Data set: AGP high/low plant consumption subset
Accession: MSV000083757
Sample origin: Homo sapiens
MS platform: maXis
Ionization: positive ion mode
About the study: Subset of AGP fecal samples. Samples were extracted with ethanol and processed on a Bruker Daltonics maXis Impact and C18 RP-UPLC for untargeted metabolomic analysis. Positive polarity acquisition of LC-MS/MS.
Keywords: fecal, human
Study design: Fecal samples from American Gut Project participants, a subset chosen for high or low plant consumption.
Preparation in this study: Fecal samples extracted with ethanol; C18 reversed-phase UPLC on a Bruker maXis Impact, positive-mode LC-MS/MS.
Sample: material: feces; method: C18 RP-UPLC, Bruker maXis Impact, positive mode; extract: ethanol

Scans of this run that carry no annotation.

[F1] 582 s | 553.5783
**STRONG (>30%)** 105.0853, 107.0994, 119.1029, 145.1205, 161.1541, 163.1689, 201.1925, 203.2086, 271.2793, 553.5797
**MEDIUM (5-30%)** 81.0720, 95.0950, 109.1144, 123.1346, 133.1185, 135.1369, 137.1530, 139.1657, 147.1348, 177.1872, 187.1725, 191.2002, 195.1980, 215.2110, 227.2379, 231.2508, 550.7272, 551.7072

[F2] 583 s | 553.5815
**STRONG (>30%)** 95.1005, 109.1171, 119.1012, 175.1766, 215.2150, 271.2826
**MEDIUM (5-30%)** 80.0685, 81.0799, 93.0823, 107.1014, 111.1326, 117.0847, 121.1211, 123.1359, 128.0777, 132.1105, 135.1369, 145.1219, 147.1369, 149.1569, 159.1403, 162.1669, 163.1708, 187.1744, 203.2114, 272.2860, 333.3502, 553.5801

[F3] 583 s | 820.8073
**STRONG (>30%)** 820.8128
**MEDIUM (5-30%)** 227.2350, 255.2721, 311.3406, 818.7957
**WEAK (<5%)** 95.0978, 96.1006, 101.0816, 228.2323, 283.2520, 283.3064, 284.3071, 304.1956, 309.3582, 310.3203, 312.3414, 322.3061, 335.3400, 595.4996, 656.7837, 670.5752, 690.1138, 733.5981, 777.2477, 781.3624, 814.4599, 818.0022, 818.2060

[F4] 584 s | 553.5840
**STRONG (>30%)** 119.1016, 271.2844, 553.5853
**MEDIUM (5-30%)** 81.0800, 83.0988, 95.1005, 107.1006, 121.1201, 123.1337, 131.1026, 135.1373, 149.1537, 159.1404, 161.1575, 165.1149, 173.1572, 177.1918, 188.1900, 191.2063, 201.1972, 215.2141, 230.2369, 251.2401, 272.2883, 279.2751, 550.5922, 550.7158, 551.7227

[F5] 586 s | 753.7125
**STRONG (>30%)** 753.7129
**WEAK (<5%)** 121.1214, 177.0897, 177.1473, 283.3115, 285.3251, 371.2323, 395.4700, 427.2669, 471.3999, 472.4081, 525.4543, 695.5271, 709.5335, 733.3499, 747.0316, 750.6590, 750.7582, 751.4628, 751.6476, 751.7301

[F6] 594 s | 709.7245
**STRONG (>30%)** 709.7272
**WEAK (<5%)** 228.2532, 255.2946, 256.2836, 283.3308, 309.3613, 313.3734, 427.3995, 461.5060, 481.4565, 509.5142, 510.5089, 514.4605, 520.2006, 602.3290, 641.6880, 688.8459, 706.1878, 707.7179

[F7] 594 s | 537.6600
**STRONG (>30%)** 282.3456, 537.6647
**MEDIUM (5-30%)** 283.3445
**WEAK (<5%)** 95.1073, 121.1314, 123.1541, 145.1329, 147.1520, 176.1928, 197.1779, 250.0082, 256.3109, 273.2852, 276.2397, 280.9681, 322.2971, 322.3450, 350.3736, 371.3658, 444.4786, 535.2021, 535.5592

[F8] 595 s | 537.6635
**STRONG (>30%)** 282.3479
**MEDIUM (5-30%)** 95.1044, 283.3518, 444.4886, 537.6575
**WEAK (<5%)** 105.0920, 107.1086, 119.1140, 137.1305, 141.1075, 143.1190, 157.1372, 165.1068, 181.1797, 197.1936, 211.1933, 213.1872, 218.1122, 231.1740, 237.2154, 280.1822, 285.6907, 308.8708, 355.4066, 369.4124, 389.4112, 445.4821, 504.5208

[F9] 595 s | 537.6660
**STRONG (>30%)** 282.3489, 537.6698
**MEDIUM (5-30%)** 101.0960, 119.1116, 147.1496, 199.1913, 283.3504, 444.4879
**WEAK (<5%)** 93.0938, 95.1066, 123.1489, 142.0594, 145.1394, 157.1408, 159.1591, 165.1323, 170.1563, 171.1589, 172.1677, 173.1754, 183.1582, 245.2840, 255.2981, 255.9861, 284.3527, 310.3837, 315.2870, 414.4570

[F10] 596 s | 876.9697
**STRONG (>30%)** 876.9678
**MEDIUM (5-30%)** 283.3327, 311.3726, 312.3731
**WEAK (<5%)** 79.0740, 81.0503, 109.1284, 119.1177, 135.1484, 166.1972, 195.1532, 231.2109, 255.2941, 284.3374, 285.3454, 309.3563, 310.3565, 325.3933, 327.3759, 328.3713, 519.4142, 569.4484, 702.5725, 738.5881, 744.6349, 755.3685, 811.8680, 874.8581

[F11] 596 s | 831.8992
**STRONG (>30%)** 283.3329, 311.3712
**MEDIUM (5-30%)** 284.3365, 312.3750

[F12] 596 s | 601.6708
**STRONG (>30%)** 601.6707
**MEDIUM (5-30%)** 109.1276, 263.3005, 265.3198
**WEAK (<5%)** 79.0764, 82.0902, 83.1033, 85.0856, 107.1100, 110.1356, 111.1009, 119.1135, 121.1304, 123.1436, 125.1244, 135.1476, 136.1541, 137.1673, 179.1889, 189.1408, 198.0628, 205.2441, 227.2611, 233.2293, 256.2993, 553.5776, 598.6057, 599.5987

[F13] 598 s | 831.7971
**STRONG (>30%)** 283.2983, 311.3336
**MEDIUM (5-30%)** 284.3018, 312.3366
**WEAK (<5%)** 264.3010, 313.3434

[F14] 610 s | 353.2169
**STRONG (>30%)** 230.1383
**MEDIUM (5-30%)** 84.9610, 89.0176, 102.9558, 116.9856, 124.0854, 125.0919, 148.0866, 149.0889, 154.9796, 168.8750, 174.8883, 189.0126, 208.8268, 218.9046, 228.8727, 231.1421, 233.8138, 286.8913, 306.9247, 307.1320, 308.8632, 318.3915, 326.8596, 330.8606, 343.7779, 348.8249, 351.2446

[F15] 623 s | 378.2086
**STRONG (>30%)** 335.1615, 337.1795, 353.1828, 355.1920, 356.1937
**MEDIUM (5-30%)** 95.0870, 135.9748, 143.9572, 152.9979, 164.9984, 165.0379, 166.9776, 177.0227, 178.9763, 187.0035, 205.0657, 279.0842, 288.8717, 293.8192, 304.8731, 329.8830, 329.9360, 330.8308, 331.2167, 333.1660, 334.1672, 336.1679, 354.2012

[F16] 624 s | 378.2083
**STRONG (>30%)** 335.1653, 353.1763, 355.1920
**MEDIUM (5-30%)** 154.9783, 184.9921, 238.0588, 245.0580, 253.9033, 255.0678, 258.9173, 260.8770, 266.9207, 272.9681, 276.8739, 282.8801, 284.1154, 294.3605, 304.0047, 312.1468, 331.1244, 336.1715, 336.8075, 338.7276, 350.3489, 356.1426, 356.1917, 356.7850, 376.1544

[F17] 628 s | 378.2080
**STRONG (>30%)** 335.1627, 355.1929
**MEDIUM (5-30%)** 113.9809, 138.9819, 140.9948, 142.9763, 151.0248, 155.9876, 165.0010, 165.0355, 178.0079, 196.9862, 200.0679, 203.0520, 213.8209, 255.0595, 297.3353, 314.8529, 329.2076, 329.8398, 330.3426, 332.8250, 333.1430, 333.8062, 334.1555, 353.1985, 354.1843, 356.1982

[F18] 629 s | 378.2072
**STRONG (>30%)** 335.1650, 353.1957, 355.1926
**MEDIUM (5-30%)** 126.9803, 131.9818, 151.0235, 154.9717, 177.1286, 179.9854, 196.0087, 201.8646, 203.0016, 227.2015, 251.8549, 254.0885, 258.8784, 282.0925, 286.3304, 307.1335, 329.8437, 330.3554, 332.9563, 335.3383, 337.1712, 338.1784, 351.1718, 354.1718, 356.1990

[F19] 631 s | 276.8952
**STRONG (>30%)** 203.9377, 213.9215, 253.8792
**MEDIUM (5-30%)** 118.9427, 127.8651, 142.0944, 144.8704, 164.9870, 167.9194, 169.9309, 177.9131, 178.8667, 180.8856, 187.8583, 187.9384, 192.9895, 195.8821, 196.1184, 201.9257, 211.9321, 215.9386, 233.9046, 236.9427, 251.8826, 254.8793, 254.9594, 274.9027, 276.8940

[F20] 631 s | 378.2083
**STRONG (>30%)** 255.0665, 335.1646, 353.1884, 355.1910, 356.1967
**MEDIUM (5-30%)** 139.9915, 159.0101, 165.0047, 165.0325, 169.0273, 200.0361, 200.9718, 241.0735, 243.0704, 270.8577, 303.8758, 308.8646, 327.3445, 330.8639, 332.1414, 333.1501, 337.1820, 337.3713, 344.7781, 350.1644, 351.1736, 355.8910, 356.8208

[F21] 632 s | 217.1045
**STRONG (>30%)** 217.1034
**MEDIUM (5-30%)** 90.9721, 112.9695, 115.9681, 128.9472, 131.9702, 157.9635, 166.9401, 169.0182, 169.9200, 169.9478, 170.9762, 175.9730, 187.8576, 193.9496, 193.9907, 194.9805, 196.9839, 209.8782

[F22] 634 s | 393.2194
**STRONG (>30%)** 347.1906
**MEDIUM (5-30%)** 105.0332, 138.9848, 142.0046, 146.9941, 148.9930, 156.9960, 190.0252, 193.0650, 203.0184, 203.1345, 228.0122, 297.0170, 306.7919, 306.8786, 307.1359, 311.1652, 315.8231, 327.1397, 329.1727, 331.8213, 335.8655, 345.1916, 348.3382, 351.1776, 355.3241, 358.8253, 365.2013

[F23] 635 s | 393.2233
**STRONG (>30%)** 327.1549, 329.1753, 347.1873, 365.1983, 371.1871
**MEDIUM (5-30%)** 84.9628, 116.9575, 128.9631, 148.9886, 149.0054, 151.9975, 178.9939, 233.7944, 249.9271, 263.1010, 272.8852, 281.0811, 309.1414, 314.0710, 321.9434, 323.3448, 327.1886, 337.1917, 338.8065, 351.2253, 353.2019, 362.3382, 389.2514

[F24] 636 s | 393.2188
**STRONG (>30%)** 347.1873, 365.2019
**MEDIUM (5-30%)** 90.9352, 131.9941, 134.9901, 149.0230, 151.0207, 179.0470, 184.9259, 195.0726, 214.0228, 228.9382, 248.0040, 252.0658, 277.3199, 282.8865, 295.1272, 311.1663, 327.1834, 329.1728, 330.1791, 336.1834, 347.8238, 348.1848, 349.8506, 364.7783, 371.1858, 371.7562

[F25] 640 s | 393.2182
**STRONG (>30%)** 149.0218, 329.1701, 347.1860, 348.1853, 365.1880
**MEDIUM (5-30%)** 106.0324, 131.9500, 141.9538, 151.9899, 160.9893, 182.0363, 208.8814, 234.8834, 263.8665, 268.0916, 285.3376, 292.7623, 297.1151, 307.1431, 310.0815, 317.3287, 322.3455, 325.1324, 327.1616, 339.8177, 366.7373, 371.1895, 391.2835

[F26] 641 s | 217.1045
**STRONG (>30%)** 217.1036
**MEDIUM (5-30%)** 90.9441, 131.9710, 171.9189, 173.0810, 174.9478, 174.9893, 175.9755, 178.9248, 180.8844, 192.9133, 198.1849, 210.8907
**WEAK (<5%)** 140.9855

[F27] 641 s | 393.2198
**STRONG (>30%)** 149.0234, 325.1465, 329.1721, 330.1776, 345.1938, 347.1846, 353.1726, 365.2058
**MEDIUM (5-30%)** 84.9570, 122.9886, 123.0078, 131.9709, 144.9554, 179.0033, 189.0006, 202.8502, 227.0348, 257.3110, 272.8607, 305.2847, 308.1402, 323.3335, 327.1649, 328.1208, 346.1962, 350.1866, 360.8441, 367.2043

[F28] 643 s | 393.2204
**STRONG (>30%)** 149.0223, 307.1370, 329.1702, 347.1894, 365.1995
**MEDIUM (5-30%)** 81.0631, 83.0815, 91.9538, 130.9751, 146.9891, 154.0080, 166.9791, 186.9348, 232.0607, 242.0557, 243.0623, 257.0711, 292.7667, 303.1971, 318.7297, 325.1514, 326.1707, 327.1622, 329.7527, 368.3492, 372.1932, 391.2276, 393.2152

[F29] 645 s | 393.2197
**STRONG (>30%)** 329.1772, 347.1832, 365.1961
**MEDIUM (5-30%)** 90.9473, 116.9678, 134.9768, 138.0325, 149.0215, 157.8724, 177.0576, 203.0036, 208.1114, 213.0468, 226.8879, 238.0630, 242.8429, 248.7824, 264.0772, 273.0627, 311.1400, 327.1567, 328.3322, 335.8399, 344.8564, 345.1974, 369.2676, 382.8004, 393.2152

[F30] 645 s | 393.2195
**STRONG (>30%)** 149.0214, 329.1766, 347.1871, 348.1936, 365.1897
**MEDIUM (5-30%)** 138.9817, 165.0028, 173.8585, 175.0076, 183.8875, 216.0441, 239.0533, 253.0692, 269.0878, 274.8638, 305.1202, 307.1341, 311.1701, 317.9698, 325.1494, 327.1652, 330.1808, 335.1646, 336.1835, 345.8323, 350.8163, 353.1984, 364.8681

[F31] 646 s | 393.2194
**STRONG (>30%)** 347.1872, 365.2036
**MEDIUM (5-30%)** 88.9675, 121.0238, 132.9678, 142.9655, 149.0164, 154.0325, 159.9766, 163.0386, 174.9880, 195.1272, 196.9996, 211.0090, 241.0497, 249.0925, 258.3223, 277.0874, 315.3516, 323.8344, 328.0077, 328.0735, 328.1757, 329.1763, 346.8452, 348.1944, 358.2967, 370.2066

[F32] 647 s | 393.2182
**STRONG (>30%)** 149.0243, 329.1698, 347.1837
**MEDIUM (5-30%)** 83.0193, 109.9755, 138.9816, 152.0186, 167.0118, 167.0274, 195.9813, 197.0338, 225.0250, 293.3387, 301.0578, 307.1383, 308.1390, 309.1535, 321.9104, 323.3402, 329.8275, 330.1758, 335.1618, 336.1888, 348.1923, 349.1951, 365.2042, 370.2014, 370.8562

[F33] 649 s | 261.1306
**STRONG (>30%)** 261.1283
**MEDIUM (5-30%)** 112.0845, 127.1086, 183.9731, 214.9381, 220.1452, 232.9431, 237.9082, 237.9701, 238.8909, 254.8811, 255.9181, 257.8567

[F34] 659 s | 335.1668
**STRONG (>30%)** 333.1549, 335.1648
**MEDIUM (5-30%)** 91.0529, 153.9640, 160.9662, 160.9910, 166.0049, 166.9423, 175.0220, 179.0605, 179.9875, 185.9769, 188.0165, 193.0329, 208.8844, 209.8915, 215.9058, 226.8926, 234.8124, 241.8095, 242.0571, 253.8888, 258.8656, 271.8425, 281.8746, 291.3477, 293.8788, 305.1062

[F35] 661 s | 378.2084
**STRONG (>30%)** 335.1660, 355.1934
**MEDIUM (5-30%)** 128.9787, 151.0223, 157.0312, 159.9823, 177.0112, 192.0185, 201.0366, 202.9759, 207.0099, 227.2034, 232.8441, 235.0436, 238.9193, 243.0700, 291.1075, 311.1286, 331.1368, 333.1539, 336.1780, 337.1792, 338.2266, 344.0665, 351.1825, 353.1823, 356.1988, 375.2126

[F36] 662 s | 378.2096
**STRONG (>30%)** 151.9896, 335.1658, 355.1940, 356.1966
**MEDIUM (5-30%)** 127.1531, 127.9936, 139.0178, 146.9713, 164.9930, 167.0180, 171.0070, 234.0370, 253.0737, 269.8815, 274.8780, 276.8944, 318.2002, 321.8088, 331.1403, 332.8270, 333.1501, 336.1672, 351.1539, 353.1711, 353.8868, 354.1930, 354.8899, 376.3521

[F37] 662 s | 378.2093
**STRONG (>30%)** 335.1684, 353.1679, 355.1924
**MEDIUM (5-30%)** 110.9750, 112.9679, 156.9922, 172.9818, 177.8618, 190.8737, 196.0188, 199.0060, 232.8742, 242.8861, 260.9197, 278.0893, 286.0375, 294.1352, 300.1275, 309.1494, 314.8547, 333.1517, 333.8755, 336.1702, 336.8104, 351.1912, 352.1707, 354.2038, 356.1913

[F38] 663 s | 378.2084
**STRONG (>30%)** 335.1681, 355.1892
**MEDIUM (5-30%)** 134.9893, 137.9750, 159.0116, 160.0166, 169.0042, 169.1158, 177.8436, 179.0516, 187.8646, 200.0309, 203.0424, 205.0128, 210.9423, 212.0313, 226.8934, 255.0657, 333.1468, 333.1684, 335.0843, 336.1377, 336.1650, 337.1956, 338.1897, 349.1335, 351.1547, 353.1759

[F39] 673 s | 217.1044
**STRONG (>30%)** 217.1046
**MEDIUM (5-30%)** 113.9684, 124.1221, 132.9919, 140.9921, 150.0950, 151.9284, 166.9933, 168.9640, 174.9651, 181.0949, 185.0892, 202.8635

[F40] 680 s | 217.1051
**STRONG (>30%)** 217.1034
**MEDIUM (5-30%)** 91.9550, 105.0524, 113.9665, 116.9632, 133.9226, 162.9145, 173.9811, 175.9776, 194.9344, 202.9570, 212.9577

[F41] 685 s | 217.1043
**STRONG (>30%)** 217.1063
**MEDIUM (5-30%)** 86.0598, 133.9096, 142.0509, 148.9696, 154.9934, 169.9426, 169.9892, 200.0006, 201.0799, 213.8836

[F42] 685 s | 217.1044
**STRONG (>30%)** 217.1039
**MEDIUM (5-30%)** 133.9294, 151.9357, 158.1183, 163.1524, 169.9462, 177.0437, 179.1212, 199.1306, 205.9321, 210.9502
**WEAK (<5%)** 192.9515

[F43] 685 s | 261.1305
**STRONG (>30%)** 120.0748, 137.1010, 157.1003, 199.1707, 218.1828, 218.9860, 236.8814, 249.0758

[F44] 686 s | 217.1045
**STRONG (>30%)** 217.1024
**MEDIUM (5-30%)** 110.1013, 125.9702, 131.0863, 133.9263, 164.9072, 173.0831, 179.1028, 193.9853, 212.9504

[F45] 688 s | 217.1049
**STRONG (>30%)** 217.1045
**MEDIUM (5-30%)** 80.9455, 133.9280, 215.0813

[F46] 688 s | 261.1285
**STRONG (>30%)** 261.1252
**MEDIUM (5-30%)** 95.0851, 109.1018, 114.0964, 142.1163, 177.0068, 184.9189, 185.9999, 236.8758, 244.1743, 246.9490
**WEAK (<5%)** 222.8030

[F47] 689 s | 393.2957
**STRONG (>30%)** 393.2982
**MEDIUM (5-30%)** 111.9682, 116.0725, 119.0836, 149.0251, 169.0505, 199.8647, 202.0983, 225.0655, 225.2096, 229.0176, 230.0018, 239.0548, 248.9246, 259.0735, 263.1041, 265.1072, 273.0352, 273.1837, 300.0811, 302.8702, 308.1563, 323.8353, 324.0757, 333.1494, 335.1589, 347.2107, 391.0283

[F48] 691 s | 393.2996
**STRONG (>30%)** 393.2971
**MEDIUM (5-30%)** 82.0014, 107.0734, 124.0809, 159.0782, 167.0374, 168.0076, 172.0123, 176.0274, 177.1188, 202.9630, 215.0907, 221.0388, 251.2482, 291.1332, 294.8637, 321.6838, 333.1454, 333.2727, 341.9421, 355.9896, 367.0270, 371.1827

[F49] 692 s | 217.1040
**STRONG (>30%)** 217.1026
**MEDIUM (5-30%)** 105.0666
**WEAK (<5%)** 194.9831

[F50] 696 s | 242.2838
**STRONG (>30%)** 242.2866
**MEDIUM (5-30%)** 154.9759, 155.0588, 164.0790, 184.1347, 224.1717
**WEAK (<5%)** 160.9073

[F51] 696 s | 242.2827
**STRONG (>30%)** 242.2835
**MEDIUM (5-30%)** 101.0938, 181.1674
**WEAK (<5%)** 127.0532
